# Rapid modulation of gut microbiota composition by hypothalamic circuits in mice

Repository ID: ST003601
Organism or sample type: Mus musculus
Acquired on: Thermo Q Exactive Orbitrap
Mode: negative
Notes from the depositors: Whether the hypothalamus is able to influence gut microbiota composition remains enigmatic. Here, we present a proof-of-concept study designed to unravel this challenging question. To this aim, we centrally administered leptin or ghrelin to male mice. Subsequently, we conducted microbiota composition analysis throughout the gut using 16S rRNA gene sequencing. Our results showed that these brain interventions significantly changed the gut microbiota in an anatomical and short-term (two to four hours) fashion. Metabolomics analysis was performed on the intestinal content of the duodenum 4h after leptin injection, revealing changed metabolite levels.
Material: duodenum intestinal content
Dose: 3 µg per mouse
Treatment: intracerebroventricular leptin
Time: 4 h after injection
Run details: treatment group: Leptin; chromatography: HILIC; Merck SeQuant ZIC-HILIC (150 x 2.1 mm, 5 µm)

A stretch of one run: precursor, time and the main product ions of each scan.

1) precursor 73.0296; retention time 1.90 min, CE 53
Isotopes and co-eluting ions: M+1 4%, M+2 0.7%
```
73.0298 ... 100
```

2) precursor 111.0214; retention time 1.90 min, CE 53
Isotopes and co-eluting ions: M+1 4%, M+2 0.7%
```
111.0215 ... 100
91.9934 ... 3
91.9879 ... 1
89.9652 ... 2
79.9580 ... 2
78.9595 ... 1
68.0144 ... 2
62.9139 ... 1
```

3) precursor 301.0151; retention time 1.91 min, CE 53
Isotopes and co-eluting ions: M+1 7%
```
221.8805 ... 2
171.0826 ... 2
117.0210 ... 50
99.9144 ... 2
99.0100 ... 10
91.9905 ... 5
73.0298 ... 100
68.9959 ... 13
64.0390 ... 2
55.0188 ... 2
```

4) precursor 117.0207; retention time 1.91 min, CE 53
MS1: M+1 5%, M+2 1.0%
```
101.0142 ... 9
99.0098 ... 4
75.0339 ... 90
74.0331 ... 8
73.0298 ... 100
64.9493 ... 3
60.9616 ... 3
```

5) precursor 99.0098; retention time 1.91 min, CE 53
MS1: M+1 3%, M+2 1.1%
```
99.0098 ... 100
91.9928 ... 27
87.9279 ... 17
71.0139 ... 26
62.0629 ... 14
57.9755 ... 22
57.0511 ... 15
55.0188 ... 24
```

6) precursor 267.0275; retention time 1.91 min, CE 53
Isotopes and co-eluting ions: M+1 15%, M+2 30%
```
145.9739 ... 34
91.9914 ... 79
85.0301 ... 100
83.0144 ... 58
69.0348 ... 98
```

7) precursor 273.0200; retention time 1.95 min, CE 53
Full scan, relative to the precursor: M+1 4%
```
224.9497 ... 4
189.1732 ... 4
182.9877 ... 4
112.9874 ... 22
91.9909 ... 6
89.0251 ... 35
68.9959 ... 100
62.9452 ... 4
51.9020 ... 4
```

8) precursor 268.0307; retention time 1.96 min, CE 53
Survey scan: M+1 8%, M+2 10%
```
196.4037 ... 3
181.2561 ... 3
132.7173 ... 3
91.9924 ... 4
77.4741 ... 3
61.9883 ... 100
54.0484 ... 2
```

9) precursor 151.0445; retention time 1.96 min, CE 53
```
151.0449 ... 23
99.8393 ... 9
91.9909 ... 31
86.6860 ... 9
79.9577 ... 100
73.2847 ... 9
65.5374 ... 8
65.2893 ... 7
60.2898 ... 8
58.6051 ... 6
```

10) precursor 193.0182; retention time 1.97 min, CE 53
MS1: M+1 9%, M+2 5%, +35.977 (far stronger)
```
130.7355 ... 18
96.5589 ... 16
91.9909 ... 32
87.5624 ... 15
80.9657 ... 100
68.7463 ... 14
61.0186 ... 16
```

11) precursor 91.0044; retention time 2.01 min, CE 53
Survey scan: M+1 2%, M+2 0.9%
```
83.3781 ... 100
```

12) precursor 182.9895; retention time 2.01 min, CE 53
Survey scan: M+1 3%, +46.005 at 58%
```
112.9871 ... 25
68.9959 ... 100
```

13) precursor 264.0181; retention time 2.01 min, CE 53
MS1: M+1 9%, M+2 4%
```
57.9756 ... 100
```

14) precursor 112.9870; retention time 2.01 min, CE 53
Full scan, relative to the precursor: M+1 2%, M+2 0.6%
```
112.9870 ... 4
68.9959 ... 100
```

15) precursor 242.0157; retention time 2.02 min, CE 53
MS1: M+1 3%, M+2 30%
```
164.8619 ... 39
144.0036 ... 100
113.9926 ... 99
112.9889 ... 42
91.9945 ... 56
91.9894 ... 72
71.0141 ... 39
70.9206 ... 31
59.0137 ... 78
```

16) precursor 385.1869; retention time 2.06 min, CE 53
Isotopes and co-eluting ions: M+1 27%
```
382.0506 ... 27
103.1418 ... 23
91.9939 ... 46
91.9885 ... 39
84.9915 ... 35
80.9658 ... 100
79.9578 ... 37
76.9487 ... 21
```

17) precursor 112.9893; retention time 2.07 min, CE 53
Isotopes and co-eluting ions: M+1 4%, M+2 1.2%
```
112.9874 ... 5
91.9932 ... 1
72.9933 ... 3
68.9958 ... 100
```

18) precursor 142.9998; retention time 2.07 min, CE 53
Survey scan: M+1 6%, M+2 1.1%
```
127.0056 ... 71
115.0056 ... 74
91.9915 ... 73
87.0096 ... 100
72.9937 ... 42
71.0143 ... 98
59.0139 ... 67
```

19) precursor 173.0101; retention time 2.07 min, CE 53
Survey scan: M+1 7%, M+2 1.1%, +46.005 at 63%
```
157.1567 ... 27
144.0037 ... 100
142.8170 ... 25
129.0377 ... 28
116.9007 ... 35
113.9933 ... 93
112.9898 ... 47
97.9980 ... 27
91.9901 ... 38
80.9402 ... 28
76.9701 ... 26
71.0141 ... 28
54.0069 ... 29
```

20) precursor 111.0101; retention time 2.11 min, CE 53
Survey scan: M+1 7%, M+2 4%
```
91.9886 ... 28
83.0143 ... 100
75.0903 ... 16
55.0188 ... 45
```

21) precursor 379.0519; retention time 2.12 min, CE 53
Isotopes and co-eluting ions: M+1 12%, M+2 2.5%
```
247.9102 ... 100
93.0621 ... 75
79.9494 ... 73
68.0690 ... 67
```

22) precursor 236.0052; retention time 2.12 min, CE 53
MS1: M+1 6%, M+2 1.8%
```
152.7652 ... 3
152.5453 ... 3
145.5798 ... 3
79.9844 ... 3
77.3214 ... 3
66.7269 ... 3
61.9884 ... 100
52.1790 ... 3
```

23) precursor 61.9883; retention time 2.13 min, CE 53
```
61.9884 ... 100
```

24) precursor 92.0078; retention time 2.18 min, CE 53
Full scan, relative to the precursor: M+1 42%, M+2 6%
```
81.0512 ... 100
73.2524 ... 88
66.1453 ... 70
64.9063 ... 81
54.4316 ... 71
```

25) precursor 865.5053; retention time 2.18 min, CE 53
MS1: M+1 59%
```
865.5053 ... 100
790.0398 ... 8
152.9972 ... 11
100.1217 ... 8
88.0508 ... 6
78.9595 ... 98
71.9740 ... 5
```

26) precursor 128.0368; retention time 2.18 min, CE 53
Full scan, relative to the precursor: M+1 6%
```
128.0368 ... 100
110.7736 ... 26
106.1108 ... 26
94.4310 ... 26
91.9921 ... 52
71.2644 ... 24
60.1379 ... 24
57.4317 ... 20
```

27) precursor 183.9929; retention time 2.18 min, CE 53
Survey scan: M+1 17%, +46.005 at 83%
```
113.9902 ... 14
91.9896 ... 9
76.8957 ... 6
69.9994 ... 44
68.9959 ... 100
54.9286 ... 5
```

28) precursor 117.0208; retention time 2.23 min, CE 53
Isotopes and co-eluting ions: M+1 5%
```
117.0209 ... 23
115.0208 ... 1
99.0099 ... 8
91.9922 ... 1
77.0143 ... 1
73.0297 ... 100
71.0504 ... 2
55.0187 ... 1
```

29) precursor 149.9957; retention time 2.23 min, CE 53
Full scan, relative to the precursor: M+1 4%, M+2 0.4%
```
149.9958 ... 100
122.0000 ... 23
109.9921 ... 30
106.0062 ... 41
97.9399 ... 25
91.9930 ... 24
85.0429 ... 25
```

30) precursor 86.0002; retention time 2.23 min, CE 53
```
86.0002 ... 100
78.2101 ... 7
71.8278 ... 8
58.4155 ... 8
53.4924 ... 8
```

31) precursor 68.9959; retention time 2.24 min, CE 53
```
67.4474 ... 100
62.2568 ... 91
60.5138 ... 83
51.4755 ... 85
```

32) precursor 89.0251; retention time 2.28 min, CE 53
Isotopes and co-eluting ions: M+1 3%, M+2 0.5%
```
89.0252 ... 100
87.0096 ... 2
71.0142 ... 3
69.0355 ... 1
```

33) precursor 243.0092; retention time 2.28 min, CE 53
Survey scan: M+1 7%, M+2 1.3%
```
146.5614 ... 98
119.6938 ... 100
89.6413 ... 87
77.0121 ... 88
62.8486 ... 85
```

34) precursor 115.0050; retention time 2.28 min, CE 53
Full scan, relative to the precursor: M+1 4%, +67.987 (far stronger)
```
115.0057 ... 79
104.9281 ... 19
91.9935 ... 45
91.9880 ... 46
71.0139 ... 100
```

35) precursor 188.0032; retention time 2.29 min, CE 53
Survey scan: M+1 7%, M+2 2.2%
```
188.0043 ... 16
108.0469 ... 100
107.0393 ... 32
103.8515 ... 6
91.9921 ... 10
79.9577 ... 91
```

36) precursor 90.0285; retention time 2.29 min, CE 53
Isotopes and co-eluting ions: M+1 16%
```
90.0286 ... 100
76.6659 ... 10
68.3072 ... 8
66.8139 ... 9
59.7666 ... 10
59.6995 ... 8
58.5237 ... 9
58.4233 ... 10
55.6580 ... 7
55.2673 ... 8
```

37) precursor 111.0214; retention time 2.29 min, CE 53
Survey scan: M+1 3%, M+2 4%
```
111.0215 ... 100
95.5246 ... 20
91.9931 ... 46
83.0437 ... 23
```

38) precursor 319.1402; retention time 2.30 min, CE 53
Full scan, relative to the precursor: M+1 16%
```
319.1411 ... 100
120.1424 ... 22
91.9893 ... 79
75.0093 ... 49
71.0140 ... 77
68.9959 ... 89
63.0041 ... 22
57.0348 ... 27
```

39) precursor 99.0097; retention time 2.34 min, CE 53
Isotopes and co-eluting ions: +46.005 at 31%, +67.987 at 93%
```
91.9907 ... 100
88.3077 ... 52
84.6987 ... 46
72.2864 ... 47
70.0704 ... 44
```

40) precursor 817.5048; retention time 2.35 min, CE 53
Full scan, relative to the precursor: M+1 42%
```
817.5062 ... 82
562.6190 ... 6
529.2267 ... 6
279.2335 ... 23
250.9570 ... 5
167.8186 ... 5
104.1363 ... 6
91.9904 ... 7
78.9596 ... 100
```

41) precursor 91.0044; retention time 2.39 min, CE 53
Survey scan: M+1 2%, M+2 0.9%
```
84.0135 ... 76
79.0520 ... 100
75.9738 ... 81
66.0711 ... 78
```

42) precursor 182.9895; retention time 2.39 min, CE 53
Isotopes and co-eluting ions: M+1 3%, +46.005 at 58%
```
112.9872 ... 23
68.9959 ... 100
```

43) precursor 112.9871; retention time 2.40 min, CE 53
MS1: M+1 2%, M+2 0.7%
```
112.9876 ... 3
91.9920 ... 2
68.9959 ... 100
```

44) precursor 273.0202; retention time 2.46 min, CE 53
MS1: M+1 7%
```
112.9870 ... 15
89.0251 ... 40
68.9960 ... 100
```

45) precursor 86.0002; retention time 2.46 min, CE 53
```
83.1648 ... 100
79.4243 ... 88
54.9202 ... 82
```

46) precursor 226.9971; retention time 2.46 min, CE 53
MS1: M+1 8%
```
190.0641 ... 50
183.9309 ... 44
140.1576 ... 39
112.9897 ... 59
91.9901 ... 100
```

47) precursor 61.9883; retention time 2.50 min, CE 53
```
61.9884 ... 100
```

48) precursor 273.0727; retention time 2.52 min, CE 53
```
240.2673 ... 9
227.0674 ... 9
178.0885 ... 8
134.0389 ... 13
133.0312 ... 10
112.9873 ... 21
91.9939 ... 9
91.9889 ... 15
89.0253 ... 34
85.0511 ... 7
68.9959 ... 100
68.9924 ... 13
57.0568 ... 7
```

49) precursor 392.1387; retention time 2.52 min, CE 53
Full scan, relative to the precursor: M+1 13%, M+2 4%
```
348.1492 ... 9
331.3882 ... 3
237.2025 ... 3
165.8668 ... 3
124.0089 ... 52
106.9823 ... 3
80.9658 ... 5
79.9578 ... 100
```

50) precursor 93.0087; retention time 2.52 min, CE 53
```
93.0107 ... 92
65.9986 ... 31
65.0148 ... 100
64.0067 ... 31
58.9800 ... 30
```

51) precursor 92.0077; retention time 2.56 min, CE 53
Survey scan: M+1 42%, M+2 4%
```
84.8597 ... 90
83.3912 ... 90
75.9658 ... 100
70.8028 ... 90
```

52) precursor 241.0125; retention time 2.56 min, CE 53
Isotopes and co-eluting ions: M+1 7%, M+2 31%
```
125.8534 ... 100
125.8440 ... 81
112.9895 ... 91
51.0606 ... 63
```

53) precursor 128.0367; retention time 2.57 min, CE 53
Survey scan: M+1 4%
```
128.0365 ... 100
91.9938 ... 19
91.9888 ... 18
57.9757 ... 38
```

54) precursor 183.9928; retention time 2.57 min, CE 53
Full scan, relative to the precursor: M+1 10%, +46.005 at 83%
```
113.9906 ... 17
112.9870 ... 9
69.9991 ... 39
68.9959 ... 100
```

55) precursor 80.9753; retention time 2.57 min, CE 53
```
74.1500 ... 95
66.9086 ... 93
62.3077 ... 82
59.8155 ... 94
56.1868 ... 84
54.7180 ... 100
```

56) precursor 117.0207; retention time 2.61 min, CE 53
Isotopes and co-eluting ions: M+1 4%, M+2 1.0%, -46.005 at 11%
```
117.0209 ... 23
99.9267 ... 2
99.0098 ... 9
73.0297 ... 100
```

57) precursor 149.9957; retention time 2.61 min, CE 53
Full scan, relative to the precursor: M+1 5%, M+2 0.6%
```
149.9960 ... 100
118.5288 ... 21
106.0059 ... 42
96.2673 ... 18
91.9919 ... 61
64.6293 ... 18
55.8721 ... 19
51.4879 ... 16
```

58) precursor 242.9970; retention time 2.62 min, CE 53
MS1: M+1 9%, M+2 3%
```
242.9969 ... 2
163.0413 ... 13
119.0516 ... 100
117.0359 ... 3
96.9611 ... 2
93.0354 ... 10
91.9915 ... 3
91.0563 ... 3
79.9578 ... 1
```

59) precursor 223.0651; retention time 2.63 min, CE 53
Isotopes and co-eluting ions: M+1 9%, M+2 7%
```
223.0649 ... 8
187.0737 ... 5
101.0735 ... 9
93.0558 ... 2
91.9903 ... 4
84.0462 ... 2
80.9658 ... 100
79.9578 ... 11
74.0252 ... 4
```

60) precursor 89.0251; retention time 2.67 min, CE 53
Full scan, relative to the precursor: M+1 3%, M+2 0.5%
```
89.0252 ... 100
87.0094 ... 2
71.0140 ... 3
61.0237 ... 1
```

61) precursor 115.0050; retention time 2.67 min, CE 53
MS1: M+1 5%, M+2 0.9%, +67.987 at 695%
```
115.0048 ... 25
91.9930 ... 14
71.0140 ... 100
68.9961 ... 11
61.0207 ... 9
```

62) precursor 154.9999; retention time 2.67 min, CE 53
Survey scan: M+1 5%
```
154.9998 ... 35
80.9657 ... 26
63.0358 ... 15
60.9875 ... 18
55.0190 ... 100
```

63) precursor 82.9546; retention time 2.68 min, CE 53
```
82.9546 ... 100
79.3344 ... 1
70.6037 ... 1
66.9592 ... 16
```

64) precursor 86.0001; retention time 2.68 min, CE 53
```
86.0002 ... 100
69.3795 ... 7
50.5157 ... 6
50.0882 ... 6
```

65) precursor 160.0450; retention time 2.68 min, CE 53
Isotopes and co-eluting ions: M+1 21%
```
143.6661 ... 65
132.2999 ... 52
123.4184 ... 51
74.0250 ... 100
70.3407 ... 50
57.3426 ... 40
52.2624 ... 44
```

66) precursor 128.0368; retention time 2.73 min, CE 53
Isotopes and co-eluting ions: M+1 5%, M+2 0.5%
```
105.0272 ... 20
100.0777 ... 23
91.9888 ... 34
84.9436 ... 100
53.0372 ... 14
```

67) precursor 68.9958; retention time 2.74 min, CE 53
```
57.3984 ... 100
```

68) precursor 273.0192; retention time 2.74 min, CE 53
```
193.0517 ... 45
178.0284 ... 69
149.0623 ... 16
137.0251 ... 8
134.0387 ... 100
133.1721 ... 5
133.0307 ... 49
112.9871 ... 11
106.0435 ... 5
96.9610 ... 14
95.8624 ... 6
89.0253 ... 19
79.9576 ... 9
68.9959 ... 53
```

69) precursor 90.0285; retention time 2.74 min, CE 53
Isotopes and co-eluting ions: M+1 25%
```
90.0287 ... 100
86.8153 ... 20
84.5139 ... 19
57.0551 ... 17
56.3996 ... 14
56.1944 ... 16
52.5853 ... 14
51.2344 ... 16
50.1077 ... 17
```

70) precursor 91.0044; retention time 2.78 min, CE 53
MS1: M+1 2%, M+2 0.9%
```
84.9446 ... 91
69.7575 ... 100
67.0469 ... 99
65.2255 ... 96
59.3232 ... 79
58.1729 ... 90
```

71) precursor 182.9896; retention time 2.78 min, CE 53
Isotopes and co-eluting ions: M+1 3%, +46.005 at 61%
```
112.9872 ... 25
68.9959 ... 100
```

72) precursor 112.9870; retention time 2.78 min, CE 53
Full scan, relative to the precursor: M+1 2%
```
112.9872 ... 4
91.9908 ... 3
68.9959 ... 100
```

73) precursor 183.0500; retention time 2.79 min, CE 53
```
112.9871 ... 27
68.9959 ... 100
```

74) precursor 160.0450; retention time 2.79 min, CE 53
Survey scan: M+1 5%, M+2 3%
```
87.4892 ... 96
87.3924 ... 100
73.3334 ... 96
61.4023 ... 83
61.1235 ... 95
```

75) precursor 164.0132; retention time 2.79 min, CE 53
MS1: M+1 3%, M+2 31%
```
128.0372 ... 100
60.1878 ... 18
55.5056 ... 18
```

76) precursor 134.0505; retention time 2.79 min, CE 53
```
134.0500 ... 100
91.9949 ... 64
91.9886 ... 100
88.2343 ... 37
54.6037 ... 30
51.4090 ... 29
51.1792 ... 26
```

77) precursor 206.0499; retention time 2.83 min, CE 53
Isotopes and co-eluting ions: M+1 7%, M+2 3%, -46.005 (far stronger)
```
194.9421 ... 9
178.7887 ... 9
170.1375 ... 9
160.0453 ... 100
106.9178 ... 8
```

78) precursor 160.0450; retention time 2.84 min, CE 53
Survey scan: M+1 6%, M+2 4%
```
126.4680 ... 51
91.9928 ... 100
91.5646 ... 53
61.7918 ... 59
59.9571 ... 50
57.9355 ... 44
55.3478 ... 48
51.8098 ... 43
```

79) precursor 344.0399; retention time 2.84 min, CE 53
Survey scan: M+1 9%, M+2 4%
```
236.0940 ... 5
160.0450 ... 10
112.9870 ... 27
91.9908 ... 8
77.0479 ... 4
68.9959 ... 100
```

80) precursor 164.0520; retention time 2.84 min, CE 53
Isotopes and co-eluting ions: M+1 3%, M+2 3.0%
```
151.0387 ... 21
128.0369 ... 100
91.9932 ... 42
91.9881 ... 19
62.0672 ... 17
```

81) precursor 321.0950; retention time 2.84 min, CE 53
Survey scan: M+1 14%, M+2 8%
```
304.0272 ... 47
160.0448 ... 70
148.0869 ... 44
123.9730 ... 42
79.9580 ... 100
64.8873 ... 38
```

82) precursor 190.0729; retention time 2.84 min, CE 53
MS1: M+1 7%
```
136.0191 ... 83
79.9578 ... 100
76.7929 ... 88
66.5199 ... 89
```

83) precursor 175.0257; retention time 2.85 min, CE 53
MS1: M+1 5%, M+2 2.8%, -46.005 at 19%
```
102.5361 ... 42
91.9911 ... 80
91.3802 ... 35
86.0018 ... 100
78.5749 ... 35
78.2702 ... 45
62.6489 ... 38
61.1106 ... 38
56.7380 ... 38
51.6690 ... 32
```

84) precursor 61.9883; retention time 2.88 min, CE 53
```
61.9884 ... 100
```

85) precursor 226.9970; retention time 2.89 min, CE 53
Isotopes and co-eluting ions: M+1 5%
```
164.0093 ... 49
122.9671 ... 40
112.9898 ... 68
91.9904 ... 44
71.0140 ... 100
```

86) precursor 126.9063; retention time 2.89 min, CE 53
```
126.9066 ... 100
91.9941 ... 1
91.9883 ... 1
82.9466 ... 8
82.0226 ... 1
```

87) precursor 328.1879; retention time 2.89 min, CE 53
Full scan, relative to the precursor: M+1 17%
```
328.1882 ... 47
169.1362 ... 47
162.9055 ... 23
153.1044 ... 40
118.0709 ... 22
112.0294 ... 27
108.0288 ... 22
96.0342 ... 28
79.9581 ... 28
74.0251 ... 100
57.0599 ... 18
```

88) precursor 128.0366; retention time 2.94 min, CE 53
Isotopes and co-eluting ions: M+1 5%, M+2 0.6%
```
128.0368 ... 100
98.3979 ... 2
86.6553 ... 2
82.0305 ... 3
57.2202 ... 2
50.7242 ... 2
```

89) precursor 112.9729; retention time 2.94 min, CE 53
```
112.9732 ... 35
97.9576 ... 1
97.9493 ... 7
82.9616 ... 2
81.9614 ... 5
81.9537 ... 35
79.9577 ... 1
68.9959 ... 100
```

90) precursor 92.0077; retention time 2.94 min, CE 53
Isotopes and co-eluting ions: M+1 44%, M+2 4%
```
72.8982 ... 100
63.0261 ... 94
58.9639 ... 95
```

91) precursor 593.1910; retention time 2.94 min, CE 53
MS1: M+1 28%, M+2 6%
```
537.2374 ... 2
436.8887 ... 2
425.7377 ... 2
182.1510 ... 2
158.1506 ... 2
117.9047 ... 2
110.9772 ... 86
97.9090 ... 2
95.9531 ... 19
91.9906 ... 2
80.9658 ... 8
79.9577 ... 100
65.9818 ... 1
65.9164 ... 1
```
